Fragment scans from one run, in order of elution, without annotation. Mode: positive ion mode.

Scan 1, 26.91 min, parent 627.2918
S (>30%) | 325.160
M (5-30%) | 374.331 / 375.191 / 590.772 / 608.342 / 609.180 / 610.250
W (<5%) | 373.278 / 391.782 / 445.118

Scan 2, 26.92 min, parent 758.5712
S (>30%) | 479.178 / 569.992 / 613.551 / 632.461 / 639.309 / 672.382 / 701.627 / 723.257 / 740.930 / 741.514

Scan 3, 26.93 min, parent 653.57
S (>30%) | 585.046 / 609.248 / 617.084 / 635.040 / 635.542 / 636.343 / 637.012
M (5-30%) | 325.155 / 611.326 / 621.194

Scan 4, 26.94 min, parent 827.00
S (>30%) | 461.982 / 493.454 / 524.468 / 562.349 / 565.210 / 568.272 / 664.497 / 668.256 / 808.215 / 809.289

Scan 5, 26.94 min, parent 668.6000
S (>30%) | 623.419 / 641.021 / 650.185 / 651.267
M (5-30%) | 364.847 / 523.739 / 588.277 / 610.428 / 613.215 / 636.182

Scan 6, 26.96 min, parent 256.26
S (>30%) | 87.904 / 101.978 / 116.021 / 196.099 / 212.037 / 214.065 / 228.097 / 229.140 / 238.011 / 239.078

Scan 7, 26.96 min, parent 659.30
S (>30%) | 357.027
M (5-30%) | 325.187 / 481.519 / 570.245 / 599.508 / 615.432 / 629.119 / 631.965 / 640.491 / 641.211

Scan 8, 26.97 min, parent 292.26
S (>30%) | 219.154 / 274.080
M (5-30%) | 232.196 / 234.123 / 235.994 / 246.108 / 248.074 / 249.257 / 264.120 / 274.991

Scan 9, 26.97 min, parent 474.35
S (>30%) | 413.287 / 414.283 / 431.253 / 432.500 / 456.116 / 457.203
M (5-30%) | 412.200 / 429.164 / 430.256 / 438.068

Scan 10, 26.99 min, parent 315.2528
S (>30%) | 241.066
M (5-30%) | 185.009 / 258.958

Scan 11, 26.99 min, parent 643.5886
S (>30%) | 599.274 / 625.232 / 626.183
M (5-30%) | 355.247 / 437.341 / 527.148 / 571.383 / 584.614 / 607.482 / 616.203

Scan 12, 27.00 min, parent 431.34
S (>30%) | 413.218
M (5-30%) | 371.203 / 384.943 / 387.226 / 389.109 / 414.202
W (<5%) | 388.196 / 403.163

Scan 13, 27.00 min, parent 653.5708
S (>30%) | 608.239 / 610.433 / 635.854 / 636.664
M (5-30%) | 297.121 / 318.324 / 595.265 / 618.797 / 621.946 / 637.330

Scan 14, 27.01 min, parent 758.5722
S (>30%) | 432.992 / 714.294 / 715.107 / 722.298 / 740.232 / 740.984
M (5-30%) | 576.887 / 579.395 / 634.176 / 695.107

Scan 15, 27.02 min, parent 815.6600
S (>30%) | 444.303 / 507.094 / 745.283 / 757.393 / 765.849 / 797.282
M (5-30%) | 281.210 / 463.307 / 674.424 / 798.420

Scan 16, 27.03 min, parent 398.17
S (>30%) | 380.179
M (5-30%) | 338.120 / 352.094 / 353.225 / 354.178 / 356.279 / 370.244 / 371.315 / 379.208 / 381.157

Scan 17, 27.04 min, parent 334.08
S (>30%) | 288.147 / 306.136 / 315.178 / 316.185
M (5-30%) | 271.092 / 272.114 / 287.156 / 305.034

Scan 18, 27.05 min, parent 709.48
S (>30%) | 355.036 / 681.401 / 691.250 / 691.826
M (5-30%) | 375.158 / 379.063 / 437.156 / 648.700 / 663.583 / 664.457

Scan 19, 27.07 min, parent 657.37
S (>30%) | 621.120 / 639.428 / 640.383
M (5-30%) | 353.338 / 392.211 / 473.201 / 495.192 / 564.418 / 613.237 / 638.454

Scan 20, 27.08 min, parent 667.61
S (>30%) | 345.198 / 355.243 / 507.397 / 631.283 / 649.236 / 650.175
M (5-30%) | 305.161 / 605.572 / 623.540 / 624.402

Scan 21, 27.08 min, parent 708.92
S (>30%) | 663.392 / 690.158 / 691.381
M (5-30%) | 320.195 / 591.216 / 608.303 / 622.444 / 648.450 / 665.223 / 690.669

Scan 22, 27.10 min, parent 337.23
S (>30%) | 309.152 / 319.139
M (5-30%) | 277.036 / 278.086 / 291.167 / 292.100 / 293.189 / 294.134 / 295.057 / 320.056

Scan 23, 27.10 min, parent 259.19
S (>30%) | 241.060
M (5-30%) | 200.058 / 214.088 / 215.081 / 216.008 / 217.247 / 229.149 / 231.095 / 242.072
W (<5%) | 213.015

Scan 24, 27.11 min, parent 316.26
S (>30%) | 242.093 / 298.174
M (5-30%) | 185.012 / 186.006 / 241.065 / 260.044 / 272.124 / 274.158 / 288.157 / 299.169

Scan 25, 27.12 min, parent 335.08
S (>30%) | 316.182 / 317.115
M (5-30%) | 273.104 / 275.201 / 289.188 / 290.113 / 291.276 / 305.186 / 307.042 / 318.118

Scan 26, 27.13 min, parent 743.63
S (>30%) | 439.171 / 654.751 / 663.634 / 683.393 / 684.677 / 697.604 / 699.744 / 707.261 / 725.227 / 725.983

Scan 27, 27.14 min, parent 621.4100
S (>30%) | 433.355 / 459.171 / 518.383 / 563.252 / 577.203 / 585.248 / 593.353 / 602.777 / 603.279 / 604.225

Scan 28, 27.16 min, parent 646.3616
S (>30%) | 292.021 / 333.099 / 543.350 / 578.273 / 587.400 / 603.205 / 610.577 / 618.236 / 627.385 / 628.077

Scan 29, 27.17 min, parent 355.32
S (>30%) | 313.246 / 314.222
M (5-30%) | 295.200 / 296.165 / 331.037 / 332.008 / 337.078 / 338.162
W (<5%) | 311.098

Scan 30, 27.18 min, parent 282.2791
S (>30%) | 247.154 / 265.185
M (5-30%) | 134.984 / 149.092 / 163.097 / 177.099 / 198.107 / 212.156 / 226.197 / 264.140

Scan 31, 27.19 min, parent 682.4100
S (>30%) | 612.322 / 620.275 / 622.433 / 637.723 / 638.559 / 639.457 / 664.234 / 665.337
M (5-30%) | 609.195 / 663.450

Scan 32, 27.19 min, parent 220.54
S (>30%) | 178.047 / 202.063 / 203.078
M (5-30%) | 160.003 / 175.042 / 176.073 / 177.068 / 179.182 / 192.033 / 204.088

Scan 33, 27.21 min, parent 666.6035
S (>30%) | 521.136 / 547.203 / 602.353 / 606.107 / 620.194 / 622.631 / 638.376 / 648.311 / 648.921 / 649.500

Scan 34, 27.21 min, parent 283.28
S (>30%) | 248.227 / 265.203 / 266.109
M (5-30%) | 135.169 / 149.058 / 212.158 / 241.030 / 247.178 / 255.069 / 268.162

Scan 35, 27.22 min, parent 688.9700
S (>30%) | 355.138 / 370.113 / 423.043 / 530.822 / 653.367 / 661.274 / 670.246 / 671.260
M (5-30%) | 584.321 / 611.934

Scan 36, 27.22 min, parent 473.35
S (>30%) | 413.236 / 431.240 / 455.123
M (5-30%) | 357.226 / 414.317 / 415.138 / 429.266 / 430.199 / 431.893 / 456.146

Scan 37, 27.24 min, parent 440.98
S (>30%) | 397.224 / 422.135 / 423.157
M (5-30%) | 330.377 / 382.030 / 395.053 / 396.203 / 399.156 / 412.254 / 413.136

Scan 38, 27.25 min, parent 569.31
S (>30%) | 525.203 / 551.206 / 552.365
M (5-30%) | 482.233 / 510.257 / 511.173 / 524.454 / 526.134 / 533.121 / 550.394

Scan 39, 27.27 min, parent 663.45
S (>30%) | 551.220 / 607.227
M (5-30%) | 535.198 / 606.725 / 644.751 / 645.300 / 663.456
W (<5%) | 495.273 / 626.626

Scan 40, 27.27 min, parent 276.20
S (>30%) | 258.104
M (5-30%) | 190.110 / 216.154 / 230.121 / 231.039 / 232.064 / 234.225 / 248.137 / 259.057 / 261.110

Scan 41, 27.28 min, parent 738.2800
S (>30%) | 398.379 / 547.326 / 574.691 / 676.726 / 701.542 / 702.347 / 709.382 / 719.387 / 720.298 / 721.402

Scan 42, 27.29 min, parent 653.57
S (>30%) | 595.329 / 626.394 / 635.419 / 636.279
M (5-30%) | 369.133 / 371.179 / 383.338 / 585.085 / 609.241 / 610.667

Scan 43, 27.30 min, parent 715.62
S (>30%) | 657.293 / 671.328 / 697.157 / 698.154
M (5-30%) | 374.234 / 525.307 / 535.308 / 595.330 / 647.049 / 688.404

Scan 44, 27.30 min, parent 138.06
S (>30%) | 95.964 / 96.897 / 110.063 / 111.085 / 119.852
M (5-30%) | 82.015 / 109.118 / 120.913 / 123.059
W (<5%) | 107.036

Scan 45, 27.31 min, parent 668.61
S (>30%) | 383.292 / 390.125 / 609.480 / 611.285 / 621.782 / 632.008 / 650.271 / 651.252
M (5-30%) | 623.210 / 624.280

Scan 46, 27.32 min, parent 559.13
S (>30%) | 516.226 / 540.107 / 541.144
M (5-30%) | 497.423 / 513.120 / 514.303 / 515.196 / 530.021 / 531.279 / 542.274

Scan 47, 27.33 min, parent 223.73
S (>30%) | 164.067 / 164.981 / 182.878 / 205.137 / 206.087 / 207.011
M (5-30%) | 162.944 / 177.061 / 178.047 / 196.047

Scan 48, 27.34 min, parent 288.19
S (>30%) | 270.127 / 271.114
M (5-30%) | 228.138 / 229.036 / 242.117 / 243.123 / 244.153 / 245.076 / 246.091 / 260.049

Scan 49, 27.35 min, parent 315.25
S (>30%) | 240.998
M (5-30%) | 185.017 / 259.020 / 287.176 / 297.051 / 298.209

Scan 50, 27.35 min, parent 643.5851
S (>30%) | 563.329 / 584.639 / 599.209 / 615.457 / 625.090 / 625.817
M (5-30%) | 487.180 / 585.382 / 597.120 / 607.452

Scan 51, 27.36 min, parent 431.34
S (>30%) | 413.234
M (5-30%) | 371.237 / 386.281 / 387.189 / 388.240 / 389.088 / 403.181 / 404.150 / 414.315
W (<5%) | 373.068

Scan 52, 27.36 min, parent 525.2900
S (>30%) | 463.280 / 481.293 / 507.180 / 508.073
M (5-30%) | 465.207 / 480.236 / 482.509 / 489.143 / 498.209 / 506.311

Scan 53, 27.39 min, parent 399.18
S (>30%) | 381.174
M (5-30%) | 142.916 / 311.107 / 319.275 / 337.217 / 340.132 / 354.217 / 355.279 / 380.267 / 382.123

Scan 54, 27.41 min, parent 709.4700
S (>30%) | 663.221 / 664.481 / 673.496 / 691.088
M (5-30%) | 329.023 / 361.229 / 377.201 / 389.110 / 433.382 / 665.502

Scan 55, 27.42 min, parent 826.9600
S (>30%) | 333.287 / 399.167 / 624.148 / 681.449 / 699.531 / 729.766 / 766.493 / 808.480 / 809.270 / 809.807

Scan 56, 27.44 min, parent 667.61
S (>30%) | 357.300 / 383.257 / 481.167 / 609.459 / 622.751 / 624.230 / 649.241 / 650.122
M (5-30%) | 621.016 / 623.396

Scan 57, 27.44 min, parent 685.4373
S (>30%) | 639.339 / 641.453 / 667.193
M (5-30%) | 491.558 / 509.228 / 511.345 / 649.690 / 657.317 / 666.453 / 667.943

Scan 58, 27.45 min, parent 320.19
S (>30%) | 302.111 / 303.097
M (5-30%) | 246.044 / 260.236 / 261.000 / 274.125 / 275.226 / 276.060 / 278.227 / 292.209

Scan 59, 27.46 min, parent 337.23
S (>30%) | 319.160 / 320.083
M (5-30%) | 277.082 / 278.199 / 291.111 / 292.078 / 293.221 / 294.174 / 295.200 / 309.098

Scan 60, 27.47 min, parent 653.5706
S (>30%) | 636.389
M (5-30%) | 383.279 / 497.368 / 591.357 / 608.199 / 610.543 / 611.245 / 619.326 / 626.529 / 637.246

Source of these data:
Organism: Ircinia campana
Acquired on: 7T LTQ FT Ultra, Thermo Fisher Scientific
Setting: near-shore hard bottom reef
Material: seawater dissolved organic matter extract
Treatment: exhalent seawater
Method: reverse phase LC, positive ESI, FT-ICR
Study: MetaboLights MTBLS281 - GNPS Sponge exhalent seawater contains a unique chemical profile of dissolved organic matter
Keywords: Coral reef sea water
